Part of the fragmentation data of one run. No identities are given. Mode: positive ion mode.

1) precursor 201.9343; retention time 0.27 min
201.9356	100
186.2095	8
145.0524	24
144.1015	8
129.0780	11
85.0294	81
84.0854	18

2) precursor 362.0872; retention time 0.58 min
362.0823	53
313.0688	7
275.0186	7
265.0249	7
166.0943	7
165.0808	7
165.0197	8
152.0544	9
136.0629	100
124.9683	9

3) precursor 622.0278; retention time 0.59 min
622.0282	100
540.0151	6
457.9855	7
393.9705	10
337.1035	7
311.9516	5
265.0329	6
239.0078	5
221.0013	5
137.0437	19

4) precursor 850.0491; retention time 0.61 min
850.0487	48
809.0021	20
808.0044	100
675.9802	7
583.9719	6
563.9698	11
431.9469	7
319.9351	9
212.9162	6
137.0484	15

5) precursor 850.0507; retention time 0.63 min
850.0562	40
809.0004	17
807.9994	100
807.9175	10
627.9769	6
598.3267	4
583.9688	4
563.6522	4
523.9498	4
499.0895	5

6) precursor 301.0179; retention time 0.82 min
299.0662	11
294.0292	12
273.2098	11
252.0517	13
240.0519	10
236.0969	12
223.0540	26
221.0614	100
187.0897	12
186.0908	16

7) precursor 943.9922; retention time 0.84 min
943.9959	100
779.7725	12
776.5260	15
599.8812	16
404.9549	11
340.0336	11
324.0759	12
292.0918	15
159.0346	16
140.0865	11

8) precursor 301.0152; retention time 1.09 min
301.0175	16
271.1599	6
266.1595	6
254.0629	7
239.0833	6
223.0555	19
222.0650	11
221.0579	100
186.0938	32
185.0826	6

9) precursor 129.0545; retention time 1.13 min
129.0568	100
97.0068	12
88.9438	5

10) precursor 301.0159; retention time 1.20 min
301.0143	52
275.0540	9
223.0562	38
222.0602	10
221.0591	100
205.0473	11
187.0993	16
186.0925	53
185.0821	22
108.0750	12

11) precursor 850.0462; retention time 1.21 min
850.0491	24
809.0057	13
808.0006	100
657.0927	7
543.9532	9
459.2654	6
440.0069	5
299.9333	5
289.9510	5
175.9942	5

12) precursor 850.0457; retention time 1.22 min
850.0450	36
809.0012	18
807.9979	100
807.9398	12
807.8531	9
675.9825	11
655.9352	6
563.9569	6
348.9741	4
276.9803	4

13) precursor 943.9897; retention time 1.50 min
943.9904	100
772.1970	9
704.1117	8
658.2298	8
638.0853	8
543.1433	12
460.9219	9
458.7991	7
437.9436	8
301.0591	8

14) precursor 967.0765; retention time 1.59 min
945.9061	8
923.0650	12
923.0226	13
922.0123	100
921.9279	10
806.2113	8
789.9862	8
621.3685	7
587.2355	8
496.4839	7

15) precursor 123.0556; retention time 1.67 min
123.0560	100
104.0144	10

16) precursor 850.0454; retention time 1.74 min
850.0522	33
809.0110	10
807.9999	100
807.8943	4
693.9706	4
675.9788	10
563.9677	6
543.9615	16
299.9274	5
236.9557	3

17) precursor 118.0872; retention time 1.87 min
118.0872	100
106.0273	5

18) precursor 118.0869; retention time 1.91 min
118.0868	100
96.9997	13

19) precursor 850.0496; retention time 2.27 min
850.0444	30
809.0017	16
808.0028	100
807.9263	10
675.9777	13
635.9767	9
622.9482	5
563.9695	8
543.9631	7
317.9441	7

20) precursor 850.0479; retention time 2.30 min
850.0373	35
810.0009	17
809.0074	28
807.9966	100
710.5021	8
675.9851	6
452.9384	6
402.0695	6
175.9892	8
136.0638	6

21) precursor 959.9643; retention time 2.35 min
959.9674	100
957.9919	30
922.0096	35
876.9743	24
731.9061	14
723.0801	16
601.9390	16
569.8752	18
449.0970	13
137.0071	16

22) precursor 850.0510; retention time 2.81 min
850.0486	54
809.0310	15
808.0032	100
675.9873	12
543.9617	8
488.2324	9
431.9367	8
337.9472	8
245.9407	15
227.9284	9

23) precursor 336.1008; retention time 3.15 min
336.0986	100
334.1440	14
190.0280	43
189.0325	81
185.0099	14
183.0677	18
174.0766	26
173.0362	15
148.0757	28
134.0671	14

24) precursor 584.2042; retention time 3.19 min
584.2065	100
517.6069	13
464.8163	13
454.1407	68
422.9408	14
379.1057	15
326.0932	14
325.0939	26
257.0826	25
231.0447	22

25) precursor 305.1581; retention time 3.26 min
305.1571	100
263.0731	8
223.0569	7
179.0698	5
179.0461	5
158.0090	5
157.0652	5
146.0801	12
144.1095	7
100.0752	6

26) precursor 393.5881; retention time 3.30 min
391.2065	13
387.8201	8
349.0876	9
348.0752	37
341.1320	14
243.0942	19
210.1045	10
136.0634	100
84.0827	9
81.0345	7

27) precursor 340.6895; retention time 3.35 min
340.6906	100
338.9168	9
333.1994	8
331.9496	9
310.1718	9
207.1097	10
197.1267	10
173.1291	49
166.0843	25
120.0808	30

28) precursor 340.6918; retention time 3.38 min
340.6907	100
317.6864	11
239.1533	12
201.1268	12
183.1245	12
173.1294	52
166.0868	14
120.0821	24
115.0833	8
84.0462	8

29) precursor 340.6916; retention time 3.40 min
340.6886	100
339.1838	19
339.1541	28
339.1157	22
282.1015	17
260.1997	18
201.1201	19
173.1295	30
166.0866	41
129.0969	19

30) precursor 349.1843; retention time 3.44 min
349.1860	100
338.6602	7
229.1142	8
227.0280	6
215.0587	5
163.0724	10
136.0626	7
131.0596	5
86.0982	6
84.0852	10

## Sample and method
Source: Mus musculus
MS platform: maXis
Preparation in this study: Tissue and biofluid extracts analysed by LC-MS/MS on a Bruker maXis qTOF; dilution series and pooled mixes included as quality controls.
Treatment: poly I:C, no Streptococcus
Material: colon
Dataset: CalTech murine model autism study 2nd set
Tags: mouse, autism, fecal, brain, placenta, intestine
